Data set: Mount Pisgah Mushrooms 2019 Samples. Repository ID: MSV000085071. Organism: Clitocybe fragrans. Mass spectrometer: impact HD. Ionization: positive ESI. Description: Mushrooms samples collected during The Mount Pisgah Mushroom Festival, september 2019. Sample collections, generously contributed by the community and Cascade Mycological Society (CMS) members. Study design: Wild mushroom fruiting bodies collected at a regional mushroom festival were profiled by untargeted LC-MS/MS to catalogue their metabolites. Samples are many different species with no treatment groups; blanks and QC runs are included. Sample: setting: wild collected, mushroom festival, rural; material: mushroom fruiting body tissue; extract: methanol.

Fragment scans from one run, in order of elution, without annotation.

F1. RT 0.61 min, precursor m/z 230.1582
m/z | intensità
--- | ---
67.0214 | 2
69.0375 | 2
70.0331 | 7
72.0485 | 6
86.0663 | 6
95.0198 | 7
99.0520 | 10
113.0327 | 26
116.0439 | 12
158.1316 | 16
159.1344 | 2
172.1120 | 11
198.1295 | 4
230.1582 | 100

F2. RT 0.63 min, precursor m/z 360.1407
m/z | intensità
--- | ---
84.9981 | 100
96.9989 | 26
99.0153 | 10
109.0009 | 16
115.0113 | 9
127.0127 | 73
129.0765 | 9
132.0778 | 8
145.0261 | 79
146.0315 | 11
163.0373 | 21
172.1119 | 39
188.0513 | 9
257.1482 | 13

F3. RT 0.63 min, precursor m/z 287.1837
m/z | intensità
--- | ---
110.0323 | 15
116.0436 | 6
124.0496 | 8
166.0643 | 6
170.0599 | 26
183.1288 | 68
184.0766 | 13
184.1313 | 8
188.0509 | 8
198.1480 | 11
211.1259 | 61
226.1451 | 12
228.1064 | 33
287.1830 | 100

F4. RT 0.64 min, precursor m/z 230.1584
m/z | intensità
--- | ---
67.0218 | 3
70.0330 | 5
72.0486 | 7
86.0665 | 6
95.0203 | 7
99.0518 | 10
113.0329 | 23
114.0359 | 2
116.0441 | 8
158.1314 | 17
159.1348 | 2
172.1122 | 13
198.1294 | 4
230.1582 | 100

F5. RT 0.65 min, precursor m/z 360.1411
m/z | intensità
--- | ---
84.0506 | 8
84.9984 | 100
86.0663 | 8
87.0143 | 8
91.0095 | 8
96.9995 | 41
99.0163 | 11
105.0438 | 6
109.0012 | 18
127.0131 | 82
145.0257 | 73
163.0399 | 24
172.1131 | 28
257.1491 | 10

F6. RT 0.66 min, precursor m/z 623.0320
m/z | intensità
--- | ---
289.9306 | 4
331.9436 | 9
351.9503 | 5
393.9619 | 13
413.9692 | 9
415.9662 | 10
455.9833 | 15
457.9786 | 5
475.9890 | 13
477.9853 | 30
540.0037 | 77
541.0054 | 8
558.0148 | 23
623.0313 | 100

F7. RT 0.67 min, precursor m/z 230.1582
m/z | intensità
--- | ---
67.0214 | 4
70.0326 | 5
71.0167 | 2
72.0487 | 6
86.0663 | 6
93.0402 | 1
95.0199 | 6
99.0519 | 14
113.0324 | 27
116.0438 | 9
158.1314 | 18
172.1124 | 13
198.1287 | 4
230.1582 | 100

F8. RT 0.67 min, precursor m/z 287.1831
m/z | intensità
--- | ---
110.0331 | 17
116.0437 | 7
124.0493 | 7
144.0407 | 8
166.0658 | 8
168.0805 | 7
170.0598 | 27
183.1288 | 68
184.0770 | 11
198.1497 | 10
211.1260 | 73
212.1286 | 8
228.1058 | 33
287.1834 | 100

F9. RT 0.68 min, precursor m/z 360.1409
m/z | intensità
--- | ---
84.9982 | 100
86.0666 | 11
91.0095 | 10
96.9990 | 35
99.0153 | 9
109.0012 | 21
115.0132 | 7
127.0136 | 58
145.0262 | 82
163.0379 | 20
172.1109 | 19
237.0855 | 7
257.1148 | 7
258.1510 | 7

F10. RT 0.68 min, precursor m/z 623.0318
m/z | intensità
--- | ---
331.9412 | 6
351.9507 | 6
353.9439 | 4
393.9625 | 14
413.9694 | 10
415.9668 | 7
455.9829 | 12
475.9900 | 14
477.9847 | 27
540.0034 | 73
541.0062 | 9
558.0140 | 20
623.0314 | 100

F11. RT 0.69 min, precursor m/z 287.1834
m/z | intensità
--- | ---
110.0335 | 21
116.0445 | 8
124.0491 | 11
142.0623 | 7
168.0791 | 9
170.0601 | 32
171.0655 | 7
183.1292 | 68
184.0764 | 16
184.1328 | 11
211.1257 | 67
212.1298 | 11
228.1063 | 37
287.1830 | 100

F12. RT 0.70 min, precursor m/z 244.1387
m/z | intensità
--- | ---
70.0329 | 7
83.0187 | 16
84.0139 | 5
84.9978 | 100
86.0676 | 5
98.0067 | 4
101.0295 | 4
112.0258 | 4
113.0325 | 4
125.0205 | 20
130.0238 | 4
144.0785 | 7
185.0601 | 20
242.1544 | 6

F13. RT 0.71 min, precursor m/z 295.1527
m/z | intensità
--- | ---
84.0140 | 4
86.0662 | 6
91.0248 | 16
105.0429 | 2
107.0197 | 2
119.0231 | 18
120.0272 | 2
120.0547 | 22
121.0584 | 3
136.0509 | 100
137.0544 | 8
166.0651 | 6
230.1227 | 5
258.1177 | 3

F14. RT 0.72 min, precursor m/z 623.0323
m/z | intensità
--- | ---
289.9306 | 5
331.9433 | 9
351.9509 | 6
393.9630 | 18
413.9698 | 10
415.9669 | 11
455.9817 | 16
457.9796 | 5
475.9891 | 17
477.9845 | 30
540.0043 | 78
541.0076 | 9
558.0158 | 27
623.0319 | 100

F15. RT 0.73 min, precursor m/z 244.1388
m/z | intensità
--- | ---
83.0188 | 15
84.9979 | 100
86.0003 | 4
100.9960 | 5
101.0315 | 7
112.0474 | 4
113.0070 | 5
125.0206 | 18
144.0781 | 6
144.1132 | 4
172.1126 | 6
185.0609 | 10
242.1571 | 8
244.1401 | 6

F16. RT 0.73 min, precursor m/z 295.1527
m/z | intensità
--- | ---
84.0144 | 4
86.0667 | 4
91.0241 | 10
105.0415 | 2
110.0441 | 2
119.0224 | 21
120.0236 | 2
120.0547 | 22
136.0509 | 100
137.0539 | 9
166.0637 | 4
186.0712 | 2
230.1210 | 6
240.1100 | 2

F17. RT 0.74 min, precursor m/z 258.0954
m/z | intensità
--- | ---
86.0657 | 23
97.0467 | 18
98.9562 | 15
104.0795 | 54
124.0132 | 53
124.9744 | 100
125.0452 | 10
136.0146 | 8
149.0374 | 12
166.0426 | 9
171.0430 | 12
184.0525 | 51
192.0821 | 19
238.0916 | 11

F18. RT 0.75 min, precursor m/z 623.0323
m/z | intensità
--- | ---
289.9320 | 6
331.9435 | 10
351.9496 | 7
393.9638 | 17
413.9707 | 12
415.9662 | 13
455.9805 | 16
457.9777 | 6
475.9883 | 18
477.9843 | 33
540.0041 | 85
541.0068 | 10
558.0151 | 27
623.0318 | 100

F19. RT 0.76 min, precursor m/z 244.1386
m/z | intensità
--- | ---
83.0187 | 13
84.0492 | 6
84.9981 | 100
86.0012 | 6
86.0672 | 4
98.0039 | 4
113.0080 | 4
125.0204 | 13
144.0590 | 4
144.0799 | 6
146.0361 | 13
185.0593 | 16
207.0320 | 5
242.1612 | 7

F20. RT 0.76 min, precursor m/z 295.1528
m/z | intensità
--- | ---
84.0141 | 6
86.0671 | 5
91.0248 | 15
105.0419 | 2
119.0225 | 16
120.0546 | 21
136.0509 | 100
137.0538 | 7
166.0643 | 5
167.0691 | 2
186.0705 | 2
189.0533 | 3
230.1208 | 3
231.0960 | 3

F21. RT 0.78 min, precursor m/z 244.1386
m/z | intensità
--- | ---
83.0188 | 13
84.9979 | 100
86.0036 | 5
101.0300 | 7
109.9956 | 5
118.0386 | 8
125.0209 | 10
144.0576 | 9
144.0761 | 10
146.0351 | 15
185.0595 | 15
188.0516 | 5
242.1513 | 6
244.1410 | 4

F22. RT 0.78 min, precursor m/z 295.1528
m/z | intensità
--- | ---
84.0135 | 6
86.0656 | 4
91.0247 | 15
110.0437 | 3
119.0226 | 13
120.0546 | 33
130.0247 | 3
136.0506 | 100
137.0538 | 6
166.0649 | 7
170.0790 | 3
186.0716 | 4
189.0555 | 3
230.1211 | 6

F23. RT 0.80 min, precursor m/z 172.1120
m/z | intensità
--- | ---
70.0322 | 4
84.9291 | 4
88.0835 | 3
94.9923 | 6
95.0239 | 3
96.0250 | 4
97.0360 | 8
100.0837 | 56
101.0872 | 6
115.0281 | 5
124.0549 | 3
124.0842 | 4
170.0762 | 6
172.1116 | 100

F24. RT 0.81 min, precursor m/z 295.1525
m/z | intensità
--- | ---
84.0147 | 5
86.0658 | 4
91.0250 | 11
110.0429 | 3
119.0223 | 25
120.0545 | 30
136.0510 | 100
137.0536 | 9
166.0650 | 7
186.0712 | 4
189.0543 | 4
223.1380 | 3
230.1189 | 5
258.1163 | 3

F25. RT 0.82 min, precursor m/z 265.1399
m/z | intensità
--- | ---
70.0326 | 6
93.0410 | 3
103.0264 | 9
120.0543 | 100
121.0585 | 9
133.0562 | 1
136.0368 | 13
144.0571 | 2
146.0360 | 4
147.0206 | 3
161.0385 | 3
165.0322 | 12
166.0380 | 2
188.0500 | 3

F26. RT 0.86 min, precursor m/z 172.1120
m/z | intensità
--- | ---
67.0223 | 6
70.0330 | 5
82.0343 | 8
86.0313 | 12
91.0243 | 5
97.0382 | 6
98.0332 | 6
98.9557 | 6
100.0835 | 66
101.0859 | 6
115.0259 | 5
136.9673 | 5
170.0741 | 6
172.1116 | 100

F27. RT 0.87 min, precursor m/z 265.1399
m/z | intensità
--- | ---
70.0323 | 7
103.0257 | 10
105.0421 | 2
116.0433 | 3
120.0545 | 100
121.0575 | 6
136.0371 | 14
146.0366 | 3
161.0400 | 3
164.0504 | 2
165.0326 | 12
189.0529 | 2
207.0473 | 2
265.1422 | 2

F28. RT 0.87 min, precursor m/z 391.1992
m/z | intensità
--- | ---
116.0440 | 9
120.0538 | 8
150.0686 | 15
164.0854 | 12
194.0966 | 10
198.0963 | 8
212.1097 | 30
216.1058 | 21
230.1226 | 100
231.1249 | 14
242.0898 | 7
307.1527 | 37
309.1681 | 27
355.1772 | 28

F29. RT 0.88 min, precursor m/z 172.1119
m/z | intensità
--- | ---
70.0324 | 7
79.0232 | 6
84.9299 | 8
86.0292 | 9
91.0232 | 5
95.0197 | 5
97.0349 | 5
98.0331 | 5
100.0839 | 79
101.0872 | 5
115.0277 | 8
124.0583 | 6
154.0627 | 6
172.1130 | 100

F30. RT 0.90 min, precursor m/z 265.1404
m/z | intensità
--- | ---
70.0323 | 8
93.0403 | 2
103.0257 | 10
104.0303 | 2
110.0447 | 3
120.0544 | 100
121.0593 | 7
136.0368 | 13
146.0367 | 3
161.0376 | 3
165.0340 | 13
188.0514 | 2
189.0519 | 3
207.0451 | 3

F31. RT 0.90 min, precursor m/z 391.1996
m/z | intensità
--- | ---
116.0434 | 11
120.0541 | 11
150.0685 | 8
159.0676 | 8
164.0853 | 12
198.0923 | 10
212.1109 | 17
216.1046 | 11
230.1227 | 100
231.1236 | 10
307.1534 | 36
309.1676 | 25
355.1769 | 33
373.1890 | 7

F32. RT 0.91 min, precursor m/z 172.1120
m/z | intensità
--- | ---
70.0322 | 14
84.0504 | 10
84.9307 | 8
84.9971 | 5
86.0281 | 9
91.0236 | 10
100.0835 | 64
105.0194 | 4
115.0277 | 6
121.0108 | 5
128.0381 | 5
140.9638 | 4
170.0707 | 8
172.1116 | 100

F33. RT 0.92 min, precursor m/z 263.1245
m/z | intensità
--- | ---
70.0326 | 10
103.0256 | 7
118.0387 | 5
120.0549 | 100
121.0573 | 5
130.0409 | 4
132.0564 | 7
144.0569 | 7
146.0363 | 21
159.0711 | 9
165.0329 | 7
170.0398 | 7
188.0509 | 31
189.0543 | 5

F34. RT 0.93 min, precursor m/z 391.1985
m/z | intensità
--- | ---
116.0445 | 13
120.0544 | 16
150.0680 | 16
159.0690 | 11
164.0842 | 10
182.0977 | 11
210.0964 | 9
212.1123 | 18
216.1067 | 13
230.1220 | 100
231.1234 | 17
307.1507 | 39
309.1681 | 31
355.1775 | 34

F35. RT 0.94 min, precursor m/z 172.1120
m/z | intensità
--- | ---
70.0331 | 6
71.0164 | 4
84.0136 | 5
86.0284 | 10
91.0266 | 10
95.0270 | 7
97.0365 | 11
100.0842 | 58
112.0502 | 9
123.0651 | 8
127.0068 | 6
145.0522 | 6
170.0727 | 5
172.1121 | 100

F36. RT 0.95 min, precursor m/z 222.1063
m/z | intensità
--- | ---
83.0546 | 21
94.9940 | 15
131.0103 | 7
138.0291 | 6
146.0453 | 11
158.0234 | 8
159.0062 | 8
160.0392 | 37
176.0343 | 8
186.0208 | 100
187.0072 | 21
204.0328 | 95
205.0203 | 22
205.0770 | 13

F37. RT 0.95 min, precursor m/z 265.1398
m/z | intensità
--- | ---
70.0318 | 4
91.0250 | 2
93.0398 | 4
103.0266 | 11
104.0284 | 3
105.0452 | 2
116.0441 | 5
120.0545 | 100
121.0583 | 7
136.0368 | 10
147.0395 | 4
161.0374 | 2
165.0331 | 10
189.0566 | 2

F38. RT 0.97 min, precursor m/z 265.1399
m/z | intensità
--- | ---
70.0328 | 6
91.0248 | 2
93.0396 | 3
103.0257 | 9
104.0253 | 2
120.0549 | 100
121.0580 | 11
122.0453 | 2
136.0368 | 11
161.0373 | 2
165.0322 | 9
182.9741 | 2
188.0504 | 2
207.0448 | 2

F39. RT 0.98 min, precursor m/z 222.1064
m/z | intensità
--- | ---
83.0547 | 8
94.9963 | 5
106.0117 | 5
131.0104 | 8
146.0447 | 5
159.0072 | 11
160.0401 | 24
176.0353 | 4
178.0050 | 4
186.0208 | 100
187.0224 | 15
204.0329 | 93
205.0176 | 23
205.0777 | 7

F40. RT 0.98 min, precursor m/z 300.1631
m/z | intensità
--- | ---
91.0244 | 4
110.0435 | 23
127.0069 | 100
128.0094 | 6
129.0005 | 4
136.0360 | 11
197.0914 | 45
229.1394 | 6
240.1064 | 4
252.1542 | 28
253.1554 | 6
256.1693 | 10
281.1107 | 4
298.1879 | 17

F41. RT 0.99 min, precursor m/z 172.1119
m/z | intensità
--- | ---
66.0009 | 5
70.0332 | 5
83.0187 | 9
84.9290 | 13
85.0338 | 4
86.0291 | 14
91.0251 | 9
97.0366 | 4
100.0827 | 34
111.0512 | 4
121.0078 | 5
128.0376 | 5
158.0609 | 4
172.1117 | 100

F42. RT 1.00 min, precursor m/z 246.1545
m/z | intensità
--- | ---
83.0182 | 6
84.0500 | 4
84.9980 | 100
86.0030 | 4
86.0661 | 22
101.0308 | 4
118.0405 | 5
137.0349 | 3
144.0564 | 4
144.0778 | 10
146.0367 | 8
185.0588 | 5
188.0520 | 4
246.1561 | 4

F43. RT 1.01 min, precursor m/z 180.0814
m/z | intensità
--- | ---
77.0065 | 6
91.0257 | 7
93.0422 | 3
94.0354 | 4
103.0261 | 53
104.0293 | 8
119.0223 | 3
120.0541 | 100
121.0384 | 11
121.0577 | 11
122.0582 | 4
123.0661 | 4
135.0646 | 5
137.0828 | 3

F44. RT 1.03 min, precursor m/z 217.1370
m/z | intensità
--- | ---
84.0136 | 100
86.0681 | 14
99.0142 | 17
128.0476 | 12
130.0250 | 82
143.0488 | 12
144.0567 | 64
146.0458 | 12
160.0398 | 40
176.0387 | 13
186.0208 | 93
200.1084 | 25
204.0337 | 49
205.0156 | 16

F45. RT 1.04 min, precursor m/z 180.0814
m/z | intensità
--- | ---
77.0078 | 4
91.0240 | 13
93.0404 | 9
94.0382 | 3
95.0202 | 3
103.0257 | 36
104.0303 | 5
105.0411 | 3
118.0412 | 3
120.0545 | 100
121.0560 | 12
122.0590 | 5
134.0743 | 3
136.0494 | 2

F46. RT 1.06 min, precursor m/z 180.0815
m/z | intensità
--- | ---
77.0073 | 4
91.0243 | 6
93.0412 | 4
95.0199 | 4
103.0263 | 48
104.0281 | 4
105.0421 | 4
106.0371 | 5
111.0625 | 4
120.0545 | 100
121.0391 | 4
121.0572 | 13
122.0324 | 3
135.0652 | 4

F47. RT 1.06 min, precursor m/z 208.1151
m/z | intensità
--- | ---
93.0282 | 52
105.0421 | 12
106.0380 | 32
107.0443 | 7
118.0375 | 10
119.0468 | 6
120.0546 | 19
133.0629 | 8
134.0697 | 8
162.1055 | 100
163.1085 | 12
190.1027 | 83
191.1049 | 13
208.1148 | 9

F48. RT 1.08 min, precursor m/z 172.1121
m/z | intensità
--- | ---
79.0237 | 8
84.9286 | 10
85.0009 | 8
85.0335 | 8
88.0825 | 17
91.0254 | 13
100.0833 | 81
110.9489 | 9
112.0462 | 9
121.0126 | 17
130.0412 | 7
154.9782 | 8
158.9736 | 7
172.1117 | 100

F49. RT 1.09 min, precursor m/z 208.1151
m/z | intensità
--- | ---
93.0282 | 64
94.0330 | 8
105.0425 | 13
106.0370 | 45
107.0425 | 11
118.0379 | 9
120.0542 | 30
133.0624 | 10
162.1059 | 95
163.1090 | 15
172.0908 | 14
190.1027 | 100
191.1068 | 12
208.1134 | 14

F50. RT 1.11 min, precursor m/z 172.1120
m/z | intensità
--- | ---
70.0308 | 10
79.0231 | 6
83.0166 | 7
84.0139 | 6
84.0493 | 6
84.9317 | 11
86.0286 | 14
88.0820 | 8
91.0237 | 8
100.0829 | 47
103.9811 | 5
121.0142 | 9
170.0737 | 8
172.1120 | 100

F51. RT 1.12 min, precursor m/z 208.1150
m/z | intensità
--- | ---
93.0279 | 62
94.0369 | 11
105.0418 | 9
106.0381 | 29
107.0456 | 10
118.0370 | 8
120.0534 | 26
135.0703 | 7
144.0543 | 10
162.1061 | 90
163.1057 | 12
190.1033 | 100
191.1056 | 12
208.1161 | 15

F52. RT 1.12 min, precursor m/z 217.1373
m/z | intensità
--- | ---
84.0142 | 27
106.0103 | 9
130.0236 | 26
144.0568 | 100
145.0599 | 16
158.0220 | 13
159.0077 | 13
160.0399 | 29
176.0381 | 9
186.0208 | 85
187.0066 | 11
200.1089 | 24
204.0333 | 47
205.0169 | 19

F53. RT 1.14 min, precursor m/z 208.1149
m/z | intensità
--- | ---
93.0282 | 49
94.0347 | 12
105.0420 | 15
106.0375 | 27
118.0383 | 7
120.0539 | 17
133.0638 | 9
134.0718 | 8
162.1061 | 70
163.1069 | 9
172.0932 | 9
190.1023 | 100
191.1026 | 8
208.1149 | 16

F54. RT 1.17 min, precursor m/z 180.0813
m/z | intensità
--- | ---
77.0071 | 7
91.0249 | 11
93.0386 | 5
103.0260 | 44
104.0302 | 5
105.0434 | 8
111.0659 | 5
119.0456 | 5
120.0543 | 100
121.0514 | 13
122.0345 | 6
123.0665 | 7
135.0663 | 10
154.9789 | 5

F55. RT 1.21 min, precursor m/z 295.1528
m/z | intensità
--- | ---
86.0670 | 1
91.0244 | 15
95.0307 | 1
107.0219 | 2
110.0434 | 2
118.0387 | 2
119.0224 | 22
120.0266 | 3
120.0552 | 4
136.0510 | 100
137.0545 | 8
221.1490 | 2
237.1440 | 2
252.1553 | 2

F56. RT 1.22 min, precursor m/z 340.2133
m/z | intensità
--- | ---
70.0337 | 4
95.0315 | 39
96.0338 | 4
120.0544 | 4
124.0491 | 7
168.0685 | 4
182.9785 | 4
209.1449 | 9
237.1443 | 100
238.1456 | 11
253.1405 | 5
255.1524 | 6
283.1501 | 5
296.2211 | 18

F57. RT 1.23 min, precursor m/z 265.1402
m/z | intensità
--- | ---
86.0656 | 3
91.0247 | 3
93.0406 | 3
95.0206 | 3
103.0258 | 14
105.0438 | 4
112.0549 | 2
116.0431 | 7
120.0547 | 100
121.0584 | 15
124.0611 | 2
136.0380 | 9
165.0329 | 4
189.0562 | 3

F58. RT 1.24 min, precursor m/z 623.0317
m/z | intensità
--- | ---
331.9436 | 9
351.9505 | 7
353.9461 | 5
393.9630 | 18
413.9697 | 10
415.9648 | 10
455.9821 | 15
457.9785 | 5
475.9897 | 18
477.9844 | 32
540.0031 | 82
541.0074 | 10
558.0150 | 26
623.0317 | 100

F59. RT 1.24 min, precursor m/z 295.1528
m/z | intensità
--- | ---
86.0648 | 1
91.0245 | 15
92.0274 | 2
95.0322 | 2
110.0439 | 2
119.0226 | 19
120.0546 | 4
121.0386 | 3
136.0510 | 100
137.0546 | 8
153.1167 | 1
221.1476 | 2
252.1556 | 3
295.1533 | 2

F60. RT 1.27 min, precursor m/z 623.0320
m/z | intensità
--- | ---
289.9298 | 5
331.9429 | 10
351.9505 | 6
393.9632 | 16
413.9702 | 11
415.9647 | 9
455.9829 | 16
457.9785 | 5
475.9894 | 17
477.9853 | 30
540.0035 | 76
541.0055 | 9
558.0146 | 21
623.0317 | 100

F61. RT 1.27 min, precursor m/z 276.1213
m/z | intensità
--- | ---
105.0426 | 12
117.0446 | 7
120.0541 | 10
132.0544 | 10
143.0475 | 8
144.0572 | 23
145.0595 | 7
146.0368 | 59
147.0393 | 8
159.0696 | 9
170.0392 | 15
172.1150 | 9
188.0506 | 100
205.0815 | 9

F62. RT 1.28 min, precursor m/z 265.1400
m/z | intensità
--- | ---
70.0324 | 3
86.0667 | 3
93.0409 | 4
94.0369 | 3
103.0251 | 9
104.0268 | 3
116.0449 | 11
120.0545 | 100
121.0567 | 13
136.0376 | 11
144.0559 | 3
146.0367 | 3
166.0665 | 3
265.1426 | 4

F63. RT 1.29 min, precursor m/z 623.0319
m/z | intensità
--- | ---
289.9313 | 6
331.9429 | 10
351.9518 | 7
393.9626 | 18
413.9696 | 12
415.9653 | 11
455.9828 | 14
457.9783 | 5
475.9885 | 17
477.9845 | 30
540.0035 | 82
541.0072 | 8
558.0152 | 28
623.0310 | 100

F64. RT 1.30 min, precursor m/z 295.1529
m/z | intensità
--- | ---
86.0662 | 2
91.0249 | 15
94.9961 | 2
95.0318 | 2
110.0431 | 2
118.0384 | 2
119.0226 | 18
120.0552 | 3
121.0375 | 2
136.0509 | 100
137.0540 | 6
153.1166 | 2
237.1431 | 2
252.1547 | 2

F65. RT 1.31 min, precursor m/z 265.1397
m/z | intensità
--- | ---
72.0484 | 4
93.0397 | 3
98.9580 | 2
103.0266 | 13
116.0446 | 10
120.0544 | 100
121.0558 | 9
136.0370 | 5
146.0357 | 3
147.0407 | 3
166.0643 | 3
185.0766 | 2
188.0818 | 3
206.0624 | 3

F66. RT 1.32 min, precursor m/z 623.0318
m/z | intensità
--- | ---
289.9301 | 8
331.9430 | 10
351.9524 | 7
393.9639 | 19
413.9687 | 9
415.9641 | 12
455.9828 | 17
457.9780 | 7
475.9893 | 19
477.9845 | 32
540.0032 | 91
541.0061 | 12
558.0155 | 30
623.0314 | 100

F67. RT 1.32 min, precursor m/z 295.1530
m/z | intensità
--- | ---
86.0655 | 3
91.0244 | 16
92.0286 | 2
107.0213 | 2
110.0438 | 3
119.0226 | 21
120.0544 | 4
121.0392 | 1
136.0510 | 100
137.0542 | 8
153.1137 | 3
154.1192 | 1
221.1497 | 1
252.1552 | 3

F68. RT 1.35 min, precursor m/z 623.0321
m/z | intensità
--- | ---
289.9308 | 6
331.9435 | 10
351.9492 | 7
393.9629 | 16
413.9699 | 12
415.9664 | 11
455.9816 | 15
457.9790 | 4
475.9875 | 19
477.9852 | 34
540.0040 | 83
541.0068 | 10
558.0139 | 26
623.0313 | 100

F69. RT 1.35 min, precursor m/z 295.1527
m/z | intensità
--- | ---
86.0661 | 1
91.0249 | 14
94.9941 | 1
95.0309 | 2
118.0396 | 2
119.0223 | 17
120.0257 | 2
120.0548 | 3
121.0378 | 1
136.0510 | 100
137.0542 | 7
153.1166 | 2
237.1421 | 2
252.1545 | 2

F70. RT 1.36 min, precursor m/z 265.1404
m/z | intensità
--- | ---
70.0325 | 5
72.0475 | 11
86.0662 | 3
91.0280 | 3
103.0264 | 12
110.0437 | 2
116.0443 | 6
120.0544 | 100
121.0587 | 11
136.0378 | 5
162.9791 | 4
166.0651 | 4
207.0744 | 3
263.1261 | 3

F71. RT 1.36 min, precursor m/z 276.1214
m/z | intensità
--- | ---
103.0259 | 8
105.0412 | 6
118.0394 | 10
120.0525 | 10
127.0604 | 8
132.0560 | 12
144.0570 | 21
146.0359 | 64
159.0680 | 14
170.0378 | 7
172.1136 | 11
188.0510 | 100
189.0526 | 8
205.0808 | 7

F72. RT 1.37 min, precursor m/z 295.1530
m/z | intensità
--- | ---
86.0652 | 1
91.0244 | 13
92.0293 | 1
105.0418 | 1
110.0447 | 2
119.0228 | 20
120.0539 | 3
122.0458 | 1
136.0511 | 100
137.0544 | 8
153.1159 | 3
221.1522 | 1
237.1453 | 1
252.1532 | 1

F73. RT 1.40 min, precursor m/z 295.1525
m/z | intensità
--- | ---
86.0656 | 2
91.0246 | 18
92.0285 | 2
95.0325 | 1
110.0433 | 2
118.0387 | 3
119.0227 | 17
120.0266 | 2
120.0537 | 2
136.0511 | 100
137.0549 | 7
153.1158 | 2
181.1121 | 1
221.1476 | 1

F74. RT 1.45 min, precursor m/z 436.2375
m/z | intensità
--- | ---
112.0488 | 4
120.0528 | 6
124.0496 | 4
136.0515 | 11
159.0698 | 4
162.0695 | 4
182.0614 | 4
183.1278 | 18
201.0705 | 4
208.0844 | 4
211.1263 | 16
273.1678 | 4
347.1474 | 12
436.2365 | 100

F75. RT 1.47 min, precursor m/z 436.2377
m/z | intensità
--- | ---
86.0659 | 4
120.0540 | 7
124.0484 | 4
136.0519 | 6
152.0513 | 6
159.0691 | 4
165.0340 | 6
182.0630 | 5
183.1288 | 11
211.1253 | 11
273.1045 | 4
347.1451 | 6
392.2138 | 4
436.2381 | 100

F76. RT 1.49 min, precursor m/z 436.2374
m/z | intensità
--- | ---
120.0540 | 4
124.0461 | 4
136.0505 | 8
168.0805 | 4
183.1281 | 11
188.0505 | 4
211.1260 | 14
230.0976 | 4
273.1071 | 5
273.1673 | 6
322.1748 | 4
347.1534 | 7
377.1605 | 4
436.2371 | 100

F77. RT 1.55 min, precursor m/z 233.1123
m/z | intensità
--- | ---
86.0660 | 3
91.0240 | 4
103.0247 | 6
105.0417 | 5
119.0459 | 5
120.0546 | 4
143.0607 | 4
160.0908 | 21
170.0743 | 25
172.1124 | 8
187.1027 | 100
188.1087 | 14
215.0945 | 4
233.1131 | 26

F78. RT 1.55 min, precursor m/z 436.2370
m/z | intensità
--- | ---
120.0544 | 5
132.0753 | 4
136.0489 | 5
152.0475 | 5
157.0598 | 4
159.0719 | 4
166.0642 | 4
182.0622 | 5
183.1291 | 18
211.1260 | 11
219.1157 | 5
273.1724 | 7
347.1486 | 6
436.2368 | 100

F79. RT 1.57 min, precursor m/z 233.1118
m/z | intensità
--- | ---
91.0267 | 5
95.0325 | 4
103.0262 | 9
105.0423 | 4
120.0551 | 4
158.0745 | 4
160.0915 | 9
169.0659 | 5
170.0747 | 31
171.0773 | 4
172.1133 | 4
187.1031 | 100
188.1060 | 12
233.1111 | 21

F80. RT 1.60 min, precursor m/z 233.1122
m/z | intensità
--- | ---
86.0658 | 4
91.0248 | 3
103.0290 | 5
105.0425 | 3
132.0545 | 3
158.0725 | 8
160.0896 | 11
168.0592 | 6
170.0749 | 16
171.0765 | 3
172.1129 | 8
187.1025 | 100
188.1072 | 13
233.1126 | 23

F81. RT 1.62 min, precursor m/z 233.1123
m/z | intensità
--- | ---
86.0652 | 5
91.0248 | 6
103.0264 | 7
107.0226 | 5
113.0321 | 4
119.0469 | 5
132.0542 | 4
158.0726 | 8
160.0896 | 15
168.0591 | 4
170.0739 | 17
187.1026 | 100
188.1074 | 7
233.1118 | 29

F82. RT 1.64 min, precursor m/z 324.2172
m/z | intensità
--- | ---
70.0325 | 14
95.0302 | 15
127.0860 | 15
149.0473 | 15
203.1360 | 17
211.1258 | 14
219.1291 | 15
221.1525 | 17
229.1367 | 32
237.1438 | 57
247.1290 | 100
264.1453 | 24
265.1424 | 75
280.1529 | 15

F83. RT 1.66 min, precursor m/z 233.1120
m/z | intensità
--- | ---
79.0248 | 3
93.0427 | 3
105.0417 | 5
110.0456 | 4
120.0539 | 8
142.0453 | 3
158.0731 | 6
160.0903 | 17
168.0560 | 3
170.0748 | 17
172.1114 | 3
187.1028 | 100
188.1056 | 9
233.1115 | 23

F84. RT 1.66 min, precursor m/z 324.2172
m/z | intensità
--- | ---
70.0330 | 19
95.0327 | 11
99.0534 | 11
120.0548 | 14
149.0466 | 16
211.1258 | 16
219.1310 | 16
221.1456 | 18
229.1375 | 22
237.1443 | 40
247.1279 | 100
248.1322 | 19
265.1403 | 61
266.1444 | 13

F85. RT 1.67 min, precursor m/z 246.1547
m/z | intensità
--- | ---
84.9978 | 100
86.0035 | 6
86.0660 | 26
109.9980 | 3
120.0559 | 3
128.0440 | 3
143.0257 | 3
144.0785 | 6
154.0487 | 4
166.0642 | 3
185.0302 | 3
187.0778 | 9
188.0262 | 3
246.1543 | 11

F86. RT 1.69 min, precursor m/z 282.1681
m/z | intensità
--- | ---
95.0310 | 3
99.0519 | 4
109.0404 | 3
110.0438 | 10
127.0874 | 4
165.0804 | 3
196.9935 | 3
209.1452 | 3
215.0063 | 4
218.1499 | 3
221.1470 | 10
236.1595 | 100
237.1621 | 11
282.1682 | 11

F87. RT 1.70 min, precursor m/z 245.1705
m/z | intensità
--- | ---
84.0148 | 10
84.0505 | 10
84.9985 | 100
86.0657 | 53
87.0676 | 4
105.0434 | 14
110.9514 | 5
144.0778 | 7
154.0487 | 11
154.9768 | 7
172.9926 | 6
187.0764 | 4
188.9789 | 5
200.1464 | 5

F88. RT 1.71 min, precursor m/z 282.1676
m/z | intensità
--- | ---
95.0301 | 4
110.0443 | 13
165.0798 | 8
196.9914 | 3
209.1475 | 4
215.0035 | 4
216.9588 | 2
218.1492 | 3
221.1462 | 4
233.0194 | 2
236.1594 | 100
237.1622 | 17
238.1707 | 4
282.1667 | 17

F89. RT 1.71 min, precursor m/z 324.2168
m/z | intensità
--- | ---
95.0309 | 10
121.0136 | 13
127.0858 | 16
139.0257 | 10
149.0480 | 17
203.1351 | 12
211.1276 | 21
219.1333 | 13
229.1374 | 32
237.1430 | 57
247.1284 | 100
248.1314 | 12
264.1420 | 10
265.1393 | 63

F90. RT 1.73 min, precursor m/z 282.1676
m/z | intensità
--- | ---
84.0504 | 4
95.0309 | 3
99.0513 | 4
110.0443 | 9
127.0872 | 4
165.0815 | 5
196.9945 | 3
209.1470 | 4
215.0034 | 4
221.1473 | 8
225.1060 | 3
236.1596 | 100
237.1619 | 14
282.1673 | 10

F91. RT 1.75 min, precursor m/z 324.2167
m/z | intensità
--- | ---
121.0136 | 16
127.0865 | 15
139.0262 | 12
149.0482 | 12
194.0987 | 18
203.1348 | 10
211.1242 | 14
219.1319 | 18
229.1379 | 17
237.1422 | 54
247.1289 | 100
248.1317 | 21
264.1465 | 10
265.1403 | 62
